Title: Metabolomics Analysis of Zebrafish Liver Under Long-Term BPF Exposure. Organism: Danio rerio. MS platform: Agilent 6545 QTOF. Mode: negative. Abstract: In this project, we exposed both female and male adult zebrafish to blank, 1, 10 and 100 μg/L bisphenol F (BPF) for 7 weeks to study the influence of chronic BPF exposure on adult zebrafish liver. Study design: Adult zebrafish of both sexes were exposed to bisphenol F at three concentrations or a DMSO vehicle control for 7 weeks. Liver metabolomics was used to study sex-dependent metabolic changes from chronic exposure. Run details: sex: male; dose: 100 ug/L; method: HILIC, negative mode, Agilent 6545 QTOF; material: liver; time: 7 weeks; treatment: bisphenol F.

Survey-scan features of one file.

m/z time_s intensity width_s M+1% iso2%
80.0 268 8.5e2 20 - -
196.1 269 2.6e3 8 - -
144.0 269 6.2e2 7 - -
189.0 270 4.1e3 7 9 -
146.0 270 2.0e3 7 - -
179.1 271 2.5e3 7 - -
138.0 271 9.8e2 6 - -
187.0 271 6.2e2 7 - -
560.9 271 3.7e2 73 - -
218.0 272 4.5e2 5 - -
115.1 273 4.1e2 13 - -
148.0 274 1.0e3 8 - -
157.1 274 4.3e2 9 - -
92.0 274 3.2e2 4 - -
150.0 275 9.3e2 9 - -
332.9 275 4.5e2 7 - -
80.9 276 5.8e3 8 - -
252.9 276 2.7e3 8 - -
254.9 276 2.6e3 8 - -
272.9 276 7.6e2 7 - -
140.9 276 6.4e2 6 - -
142.9 276 5.9e2 7 - -
78.9 277 5.2e3 8 - -
270.9 277 7.3e2 8 - -
330.9 277 4.3e2 6 - -
91.0 278 4.4e3 91 - -
203.1 279 5.1e2 7 - -
171.0 280 8.4e2 14 - -
153.0 280 6.8e2 5 - -
87.0 280 3.7e2 17 - -
173.0 280 2.8e3 6 - -
171.0 280 4.2e2 6 - -
115.1 280 3.7e2 6 - -
202.1 281 6.1e2 6 - -
154.9 281 6.0e2 6 - -
311.2 281 3.4e2 12 - -
171.1 282 1.7e3 8 - -
105.0 282 6.1e2 6 - -
125.9 285 5.6e2 14 - -
173.1 286 8.9e2 9 - -
132.0 286 5.8e2 8 - -
131.0 286 5.5e2 7 - -
208.9 287 6.3e3 11 10 -
286.9 287 8.3e2 12 - -
246.1 287 7.2e2 9 - -
288.9 287 3.6e2 9 - -
97.0 288 7.6e3 8 - -
99.0 288 2.5e3 8 - -
227.0 288 1.6e3 12 - -
134.9 288 8.1e2 8 - -
229.0 288 5.4e2 12 - -
312.9 288 5.3e2 5 - -
348.9 288 5.2e2 11 - -
132.9 288 4.5e2 5 - -
330.9 288 4.4e2 5 - -
175.0 288 4.3e2 13 - -
248.1 288 3.2e2 5 - -
210.9 289 2.6e3 11 - -
346.9 289 6.1e2 13 - -
133.0 289 4.9e2 15 - -
134.9 289 3.8e2 8 - -
123.9 291 6.6e2 15 - -
149.0 291 5.7e2 9 - -
163.0 292 4.0e2 6 - -
174.0 293 4.4e2 9 - -
143.1 293 3.8e2 15 - -
101.1 293 3.5e2 5 - -
212.0 293 3.3e2 9 - -
135.0 294 2.3e3 9 - -
87.0 294 3.7e2 15 - -
116.1 295 1.6e3 8 - -
173.0 296 7.2e3 27 - -
169.1 296 4.7e2 30 - -
129.0 297 8.7e2 11 - -
288.0 297 4.1e2 8 - -
114.1 298 5.9e3 7 7 -
311.2 298 3.5e2 8 - -
339.9 299 6.1e2 189 - -
89.0 299 4.9e2 11 - -
138.0 301 3.7e3 9 - -
337.9 301 1.5e3 318 - -
310.1 301 1.1e3 8 - -
282.1 301 7.2e2 10 - -
132.0 301 3.9e2 8 - -
312.0 302 7.1e2 8 - -
179.1 304 1.6e3 10 - -
87.0 304 3.7e2 11 - -
206.0 304 3.3e2 8 - -
89.0 305 1.0e3 14 - -
311.2 305 3.6e2 15 - -
88.0 305 3.5e2 5 - -
115.0 305 3.4e2 10 - -
157.1 306 4.0e2 28 - -
140.1 306 3.7e2 41 - -
361.0 306 3.4e2 7 - -
143.1 306 3.3e2 9 - -
215.0 307 5.5e2 19 - -
184.1 307 4.5e2 73 - -
71.0 308 4.7e2 16 - -
173.0 309 3.7e3 29 - -
232.9 309 6.0e2 27 - -
194.9 310 1.5e3 78 - -
165.0 310 1.0e3 11 - -
77.0 310 7.5e2 91 - -
272.9 310 3.5e2 9 - -
175.0 311 3.9e2 21 - -
115.1 311 3.3e2 12 - -
154.9 313 8.0e2 30 - -
283.3 313 5.5e2 30 - -
145.0 314 4.3e2 11 - -
135.0 315 1.9e4 9 4 -
309.0 315 1.2e3 9 - -
239.0 315 5.4e2 8 - -
335.0 315 5.0e2 8 - -
95.0 318 1.0e4 113 - -
180.1 319 7.7e2 8 - -
167.0 320 3.6e3 7 - -
174.0 320 8.7e2 6 - -
157.1 320 3.3e2 15 - -
143.1 321 4.2e2 12 - -
215.1 321 4.1e2 28 - -
168.1 324 5.0e2 11 - -
154.0 325 4.9e2 13 - -
402.0 325 4.1e2 8 - -
99.0 326 1.5e3 11 - -
403.0 326 1.4e3 12 18 -
171.0 326 9.3e2 11 - -
415.1 326 7.5e2 6 - -
407.1 326 5.2e2 6 - -
203.1 327 1.0e5 9 5 1
377.0 327 7.5e2 12 - -
385.0 327 4.5e2 8 - -
185.0 328 3.3e2 11 - -
395.1 329 6.8e2 11 - -
127.1 329 5.1e2 7 - -
121.0 330 3.8e2 50 - -
272.9 330 3.4e2 6 - -
102.1 331 5.7e2 21 - -
140.1 331 3.5e2 12 - -
283.3 334 5.1e2 191 - -
383.1 334 4.1e2 4 - -
206.0 334 3.3e2 18 - -
173.1 335 3.5e2 16 - -
245.0 336 1.3e4 7 6 -
215.1 336 4.3e2 8 - -
311.2 336 3.8e2 20 - -
87.0 336 3.3e2 7 - -
113.0 337 1.4e3 5 - -
116.9 337 1.3e3 64 - -
71.0 338 1.7e3 22 - -
143.0 338 9.7e2 22 - -
349.2 338 5.3e2 18 - -
217.0 339 1.0e3 20 - -
367.1 339 9.9e2 9 - -
361.0 339 8.7e2 11 - -
784.2 339 8.4e2 9 - -
242.1 339 3.9e2 9 - -
187.1 339 3.5e2 12 - -
179.1 340 8.7e3 21 7 -
89.0 340 6.5e3 22 - -
215.0 340 2.6e3 21 - -
359.1 340 2.3e3 20 - -
104.0 340 2.0e3 62 - -
113.0 340 1.7e3 10 - -
101.0 340 1.6e3 22 - -
131.0 340 4.5e2 22 - -
149.0 340 4.2e2 15 - -
195.1 341 3.8e3 9 - -
130.0 341 3.6e2 19 - -
157.1 341 3.6e2 45 - -
201.0 341 3.4e2 12 - -
85.0 342 3.2e2 14 - -
161.0 343 1.9e3 22 - -
220.0 343 3.8e2 13 - -
143.1 344 9.4e2 4 - -
209.0 344 3.4e2 15 - -
190.0 345 4.7e2 21 - -
237.1 345 3.9e2 33 - -
175.0 345 3.3e2 21 - -
174.0 346 3.2e2 11 - -
128.0 347 7.1e2 9 - -
165.0 348 1.9e3 11 - -
191.0 348 8.5e2 67 - -
160.1 348 5.9e2 9 - -
232.9 349 4.3e2 7 - -
85.0 350 3.4e2 9 - -
215.1 350 3.1e2 12 - -
124.0 352 1.2e3 6 - -
308.1 352 3.9e2 5 - -
298.1 353 2.4e3 4 - -
113.0 353 1.4e3 8 - -
174.0 353 1.4e3 11 - -
146.0 353 9.1e2 8 - -
115.1 353 4.3e2 39 - -
175.0 354 4.3e4 7 5 1
87.0 354 1.1e3 11 - -
115.0 354 9.5e2 6 - -
351.1 354 4.9e2 4 - -
118.1 355 4.1e3 7 - -
304.1 356 6.1e3 7 9 7
